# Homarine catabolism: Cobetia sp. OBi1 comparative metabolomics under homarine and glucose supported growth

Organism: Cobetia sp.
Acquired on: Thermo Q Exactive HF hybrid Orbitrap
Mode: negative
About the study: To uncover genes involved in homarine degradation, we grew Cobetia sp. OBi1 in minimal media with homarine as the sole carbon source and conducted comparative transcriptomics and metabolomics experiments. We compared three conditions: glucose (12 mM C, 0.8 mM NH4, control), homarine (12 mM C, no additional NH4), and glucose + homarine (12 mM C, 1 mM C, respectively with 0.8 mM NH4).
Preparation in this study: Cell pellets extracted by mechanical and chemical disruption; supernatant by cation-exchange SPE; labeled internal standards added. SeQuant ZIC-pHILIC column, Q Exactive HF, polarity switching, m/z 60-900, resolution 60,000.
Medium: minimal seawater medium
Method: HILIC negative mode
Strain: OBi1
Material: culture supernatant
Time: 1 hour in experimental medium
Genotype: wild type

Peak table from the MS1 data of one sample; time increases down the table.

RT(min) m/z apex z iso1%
18.28 133.051 3.0e5 - -
18.28 65.997 2.8e5 - -
18.28 108.019 2.8e5 - -
18.28 149.046 2.8e5 - -
18.28 90.009 2.7e5 - -
18.28 137.035 2.2e5 - -
18.28 125.035 2.2e5 - -
18.28 138.067 2.2e5 - -
18.28 121.040 2.1e5 - -
18.28 93.008 2.1e5 - -
18.28 161.046 1.8e5 - -
18.28 76.987 1.6e5 - -
18.28 172.062 1.4e5 - -
18.28 94.004 1.4e5 - -
18.28 216.089 1.3e5 - -
18.28 146.035 1.3e5 - -
18.28 116.025 1.3e5 - -
18.28 84.019 1.3e5 - -
18.28 173.046 1.2e5 - -
18.28 178.062 1.2e5 - -
18.28 76.003 1.1e5 - -
18.28 139.051 1.1e5 - -
18.28 120.019 1.1e5 - -
18.28 165.078 9.9e4 - -
18.28 134.072 9.8e4 - -
18.28 127.050 9.8e4 - -
18.28 98.035 9.2e4 - -
18.28 137.046 8.9e4 - -
18.28 188.057 8.6e4 - -
18.28 191.094 8.2e4 - -
18.28 160.062 7.6e4 - -
18.28 174.078 7.3e4 - -
18.28 115.014 7.1e4 - -
18.28 75.993 6.9e4 - -
18.28 164.082 6.9e4 - -
18.28 196.063 6.8e4 - -
18.28 215.068 6.7e4 - -
18.28 200.058 6.3e4 - -
18.28 135.067 5.8e4 - -
18.28 154.061 5.8e4 - -
18.28 180.078 5.6e4 - -
18.28 116.034 5.4e4 - -
18.30 98.024 3.8e5 - -
18.30 171.067 3.4e5 - -
18.30 107.024 3.1e5 - -
18.30 123.055 3.1e5 - -
18.30 124.051 3.1e5 - -
18.30 110.035 2.9e5 - -
18.30 107.043 2.9e5 - -
18.30 119.024 1.7e5 - -
18.30 144.056 1.5e5 - -
18.30 201.078 1.0e5 - -
18.30 146.024 8.2e4 - -
18.30 210.078 7.1e4 - -
18.30 104.024 5.9e4 - -
18.31 141.030 5.1e4 - -
18.33 61.001 2.2e5 - -
18.34 130.040 3.6e5 - -
18.34 112.039 1.0e5 - -
18.34 174.067 9.9e4 - -
18.34 200.094 8.7e4 - -
18.34 142.040 7.1e4 - -
18.34 204.089 6.3e4 - -
18.34 147.030 6.1e4 - -
18.34 157.086 5.5e4 - -
18.36 154.959 8.2e4 - -
18.36 293.177 6.9e4 - -
18.38 112.985 6.3e4 - -
18.39 157.011 1.5e5 - -
18.39 227.130 8.4e4 - -
18.39 61.027 7.2e4 - -
18.39 254.920 6.8e4 - -
18.39 294.904 5.3e4 - -
18.41 61.008 8.4e4 - -
18.41 185.010 7.2e4 - -
18.41 117.928 6.7e4 - -
18.41 224.930 6.1e4 - -
18.44 188.954 8.8e4 - -
18.44 258.922 6.0e4 - -
18.45 198.954 8.4e4 - -
18.45 88.039 5.9e4 - -
18.45 138.941 5.2e4 - -
18.47 212.132 8.1e4 - -
18.47 146.055 6.0e4 - -
18.49 249.970 6.9e4 - -
18.50 61.017 8.2e4 - -
18.53 138.030 8.6e4 - -
18.53 61.009 8.2e4 - -
18.53 103.039 6.2e4 - -
18.55 118.040 3.8e5 - -
18.55 121.040 1.9e5 - -
18.55 90.009 1.8e5 - -
18.55 198.078 1.4e5 - -
18.55 135.056 9.1e4 - -
18.55 108.039 8.0e4 - -
18.55 164.082 7.7e4 - -
18.55 256.891 7.2e4 - -
18.55 179.057 6.6e4 - -
18.55 99.008 6.3e4 - -
18.56 127.014 5.5e4 - -
18.59 143.071 8.6e4 - -
18.59 75.993 6.9e4 - -
18.61 115.076 2.6e5 - -
18.61 184.938 2.2e5 - -
18.61 157.011 1.5e5 - -
18.61 198.023 5.7e4 - -
18.63 148.051 4.7e5 - -
18.63 66.009 3.3e5 - -
18.63 124.051 2.6e5 - -
18.63 93.019 1.0e5 - -
18.63 82.960 8.5e4 - -
18.63 135.030 6.8e4 - -
18.63 193.073 6.7e4 - -
18.63 214.934 5.5e4 - -
18.64 227.133 9.8e4 - -
18.64 206.163 7.4e4 - -
18.64 120.019 5.3e4 - -
18.66 116.034 6.2e4 - -
18.66 85.040 5.6e4 - -
18.67 135.035 6.5e4 - -
18.67 104.025 5.1e4 - -
18.69 186.933 1.0e5 - -
18.70 283.630 7.7e4 - -
18.72 238.095 1.1e5 - -
18.72 61.009 1.0e5 - -
18.74 71.013 9.5e4 - -
18.74 284.268 7.3e4 - -
18.74 117.928 7.2e4 - -
18.74 123.961 5.4e4 - -
18.75 293.176 9.2e4 - -
18.77 111.936 1.5e5 - -
18.77 157.011 1.4e5 - -
18.77 325.185 1.0e5 - -
18.77 113.023 7.8e4 - -
18.77 112.985 7.8e4 - -
18.77 117.091 6.0e4 - -
18.77 93.019 5.6e4 - -
18.78 224.930 9.9e4 - -
18.80 61.027 8.8e4 - -
18.83 61.001 3.5e5 - -
18.83 69.008 1.5e5 - -
18.83 212.133 8.6e4 - -
18.86 75.993 8.9e4 - -
18.86 249.970 6.4e4 - -
18.86 157.086 5.6e4 - -
18.88 122.035 2.7e5 - -
18.91 141.000 2.8e5 - -
18.91 135.035 5.6e4 - -
18.92 90.009 2.4e5 - -
18.92 173.046 9.4e4 - -
18.92 191.094 5.5e4 - -
18.92 110.024 5.4e4 - -
18.94 127.014 5.3e4 - -
18.94 98.035 5.1e4 - -
18.95 76.003 1.0e5 - -
18.95 216.089 1.0e5 - -
18.95 132.983 7.0e4 - -
18.95 141.030 5.3e4 - -
18.99 227.130 1.1e5 - -
19.00 107.037 5.5e4 - -
19.02 198.023 6.0e4 - -
19.03 146.024 6.9e4 - -
19.03 238.949 6.5e4 - -
19.05 112.985 9.7e4 - -
19.05 293.177 6.7e4 - -
19.06 204.913 6.1e4 - -
19.06 193.073 5.9e4 - -
19.06 200.912 5.2e4 - -
19.06 159.030 5.2e4 - -
19.08 94.004 6.6e4 - -
19.08 244.905 5.2e4 - -
19.08 76.987 5.2e4 - -
19.10 122.035 3.7e5 - -
19.10 115.014 8.2e4 - -
19.10 99.008 7.0e4 - -
19.10 135.035 5.8e4 - -
19.11 201.078 1.1e5 - -
19.11 228.089 8.8e4 - -
19.11 71.013 8.1e4 - -
19.13 135.030 7.1e4 - -
19.13 124.027 5.1e4 - -
19.14 406.903 1.1e5 - -
19.14 61.009 9.1e4 - -
19.14 158.046 5.1e4 - -
19.16 314.887 7.0e4 - -
19.17 118.941 7.6e4 - -
19.19 143.107 1.9e5 - -
19.19 136.948 6.7e4 - -
19.19 88.039 5.7e4 - -
19.24 178.062 8.2e4 - -
19.24 146.055 6.4e4 - -
19.24 85.040 5.9e4 - -
19.27 122.035 4.7e5 - -
19.27 150.030 1.4e5 - -
19.27 138.030 1.2e5 - -
19.27 210.079 1.0e5 - -
19.27 139.051 9.1e4 - -
19.27 174.067 7.9e4 - -
19.27 133.059 7.5e4 - -
19.27 161.083 5.6e4 - -
